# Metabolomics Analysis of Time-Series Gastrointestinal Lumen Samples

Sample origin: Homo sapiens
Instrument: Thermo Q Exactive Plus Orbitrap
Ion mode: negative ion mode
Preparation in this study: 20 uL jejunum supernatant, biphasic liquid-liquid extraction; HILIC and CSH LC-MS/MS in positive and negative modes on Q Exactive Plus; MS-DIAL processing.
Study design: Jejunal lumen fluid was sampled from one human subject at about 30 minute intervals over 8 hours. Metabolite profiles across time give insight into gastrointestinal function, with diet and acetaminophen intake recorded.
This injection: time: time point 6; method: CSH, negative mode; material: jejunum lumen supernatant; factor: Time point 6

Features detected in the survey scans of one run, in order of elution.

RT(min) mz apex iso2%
0.02 215.0806 8.6e4 -
0.04 220.9547 1.2e5 -
0.06 269.2473 8.3e4 -
0.07 212.1333 6.2e5 -
0.07 143.0232 8.8e4 -
0.08 212.0511 2.3e5 -
0.09 214.0645 1.3e5 -
0.09 238.9103 1.8e5 -
0.09 215.0803 8.4e4 -
0.10 297.9960 8.9e4 -
0.10 298.1285 7.9e4 -
0.12 137.0256 2.3e5 -
0.13 202.9857 1.6e5 -
0.14 212.0129 4.9e5 -
0.14 201.6467 9.1e4 -
0.15 227.2002 7.5e4 -
0.15 226.0895 7.0e4 -
0.16 114.9344 5.1e5 -
0.16 209.9329 1.7e5 -
0.17 116.9326 3.4e5 -
0.17 213.1354 1.3e5 -
0.19 139.0052 2.0e5 -
0.19 135.0340 1.8e5 -
0.19 215.0806 7.5e4 -
0.20 114.9344 5.2e5 -
0.22 211.2257 2.2e5 -
0.25 114.9344 6.2e5 -
0.25 223.0186 1.2e5 -
0.25 149.9429 8.5e4 -
0.25 124.9665 3.4e5 -
0.25 135.0341 2.2e5 -
0.27 114.9345 5.8e5 -
0.28 116.9268 2.6e5 -
0.28 137.0257 1.9e5 -
0.28 268.8999 8.8e4 -
0.28 211.0657 8.1e4 -
0.29 213.0213 1.3e5 -
0.29 212.1023 7.1e4 -
0.30 496.8880 9.0e4 -
0.30 215.0805 8.5e4 -
0.31 137.0257 2.0e5 -
0.32 197.0469 7.6e4 -
0.32 370.8666 9.6e4 -
0.32 293.8897 8.8e4 -
0.33 212.9256 2.7e5 -
0.34 213.0182 1.1e5 -
0.34 212.1055 7.7e4 -
0.35 258.9906 3.7e5 -
0.35 142.0393 7.8e4 -
0.36 396.9849 6.1e5 -
0.36 236.9148 5.3e5 -
0.36 167.8350 2.6e5 -
0.36 238.9103 2.1e5 -
0.36 290.9020 2.1e5 -
0.36 158.8692 1.8e5 -
0.36 160.8665 1.7e5 -
0.36 148.1114 1.3e5 -
0.37 134.8929 6.1e5 -
0.37 389.0623 5.8e5 -
0.37 162.8373 4.9e5 -
0.37 173.0438 2.8e5 -
0.37 125.8983 2.7e5 -
0.37 198.9526 2.7e5 -
0.37 169.8323 2.7e5 -
0.37 189.0389 2.4e5 -
0.37 119.9452 2.4e5 -
0.37 134.8634 2.3e5 -
0.37 273.0605 1.7e5 -
0.37 212.0479 1.4e5 -
0.37 174.9621 9.2e4 -
0.37 116.0236 8.2e4 -
0.37 161.0074 5.8e5 -
0.37 178.9970 5.4e5 -
0.37 153.0175 5.2e5 -
0.37 304.9957 2.4e5 -
0.37 341.0496 1.8e5 -
0.37 127.8955 1.2e5 -
0.37 213.0023 1.0e5 -
0.38 246.9905 6.1e5 -
0.38 245.0112 4.4e5 -
0.38 244.9747 4.3e5 -
0.38 275.0218 3.4e5 -
0.38 423.0736 2.3e5 -
0.38 281.1380 1.5e5 -
0.39 203.0003 6.0e5 -
0.39 116.0746 5.3e5 -
0.39 429.0112 4.0e5 -
0.39 132.8660 3.7e5 -
0.39 329.0626 3.6e5 -
0.39 379.0806 3.1e5 -
0.39 125.8984 2.8e5 -
0.39 139.0052 2.7e5 -
0.39 116.0772 2.6e5 -
0.39 129.0540 2.2e5 -
0.39 208.0657 5.6e5 -
0.39 275.0336 5.2e5 -
0.39 116.9327 4.6e5 -
0.39 293.1751 4.5e5 -
0.39 277.0723 4.2e5 -
0.39 659.1349 3.8e5 -
0.39 551.3020 3.8e5 -
0.39 135.0281 2.9e5 -
0.39 165.0540 2.5e5 -
0.39 281.0419 1.3e5 -
0.39 255.0263 1.0e5 -
0.39 157.0489 8.8e4 -
0.40 433.1117 5.9e5 -
0.40 425.1089 5.9e5 -
0.40 445.2056 5.6e5 -
0.40 293.0864 5.5e5 -
0.40 609.1802 5.4e5 -
0.40 243.0608 5.1e5 -
0.40 495.1136 4.6e5 -
0.40 239.0758 4.3e5 -
0.40 377.2709 4.2e5 -
0.40 343.1226 3.7e5 -
0.40 187.0403 3.2e5 -
0.40 223.0805 3.0e5 -
0.40 204.0545 2.9e5 -
0.40 345.0365 2.8e5 -
0.40 257.0653 2.3e5 -
0.40 284.0476 1.5e5 -
0.40 245.0417 8.1e4 -
0.41 195.0859 6.5e5 -
0.41 149.0437 6.5e5 -
0.41 341.1232 5.5e5 -
0.41 244.0658 5.4e5 -
0.41 427.0862 4.7e5 -
0.41 242.0502 4.7e5 -
0.41 180.0647 4.2e5 -
0.41 189.0541 3.8e5 -
0.41 400.0501 3.7e5 -
0.41 183.0048 3.5e5 -
0.41 125.0226 3.4e5 -
0.41 221.0288 3.0e5 -
0.41 287.0544 2.8e5 -
0.41 349.0491 2.4e5 -
0.41 451.1014 2.2e5 -
0.41 187.0956 2.1e5 -
0.41 263.0756 1.4e5 -
0.41 595.1633 1.3e5 -
0.41 201.0389 1.2e5 -
0.41 279.0706 9.8e4 -
0.41 287.0398 9.1e4 -
0.41 133.0124 7.2e4 -
0.42 259.0445 5.5e5 -
0.42 261.0600 5.3e5 -
0.42 307.0818 4.3e5 -
0.42 346.1485 4.2e5 -
0.42 344.1331 4.1e5 -
0.42 341.0862 3.8e5 -
0.42 205.0338 2.7e5 -
0.42 255.0707 2.2e5 -
0.42 233.0652 2.2e5 -
0.42 169.0125 1.2e5 -
0.42 155.0332 9.6e4 -
0.43 223.0185 4.6e5 -
0.43 233.0288 4.2e5 -
0.43 211.0232 3.1e5 -
0.43 191.0179 2.6e5 -
0.43 145.0124 2.5e5 -
0.43 157.0852 2.2e5 -
0.43 206.0701 3.2e5 -
0.43 135.0341 2.2e5 -
0.43 245.0647 2.2e5 -
0.43 323.0603 2.0e5 -
0.43 130.9424 1.7e5 -
0.43 151.0515 7.3e4 -
0.44 241.0105 4.0e5 -
0.44 398.0790 1.5e5 -
0.45 311.1124 4.3e5 -
0.45 116.0747 3.1e5 -
0.45 116.0771 1.4e5 -
0.45 343.0571 6.3e5 -
0.45 158.9737 6.2e5 -
0.45 630.3828 5.9e5 -
0.45 391.1957 5.1e5 -
0.45 445.2058 4.4e5 -
0.45 285.1803 4.4e5 -
0.45 354.1178 4.3e5 -
0.45 484.2812 4.1e5 -
0.45 352.0846 3.6e5 -
0.45 156.9891 3.3e5 -
0.45 203.0810 2.5e5 -
0.45 212.0955 2.3e5 -
0.45 363.0705 2.2e5 -
0.45 323.1331 2.2e5 -
0.45 487.3033 1.1e5 -
0.46 640.3310 5.6e5 -
0.46 465.3197 4.7e5 -
0.46 511.2998 4.5e5 -
0.46 329.2319 4.5e5 -
0.46 124.5716 4.3e5 -
0.46 786.3671 3.9e5 -
0.46 309.1692 3.8e5 -
0.46 612.3102 3.1e5 -
0.46 121.0277 2.8e5 -
0.46 225.1592 2.7e5 -
0.46 124.5744 2.6e5 -
0.46 351.2157 2.0e5 -
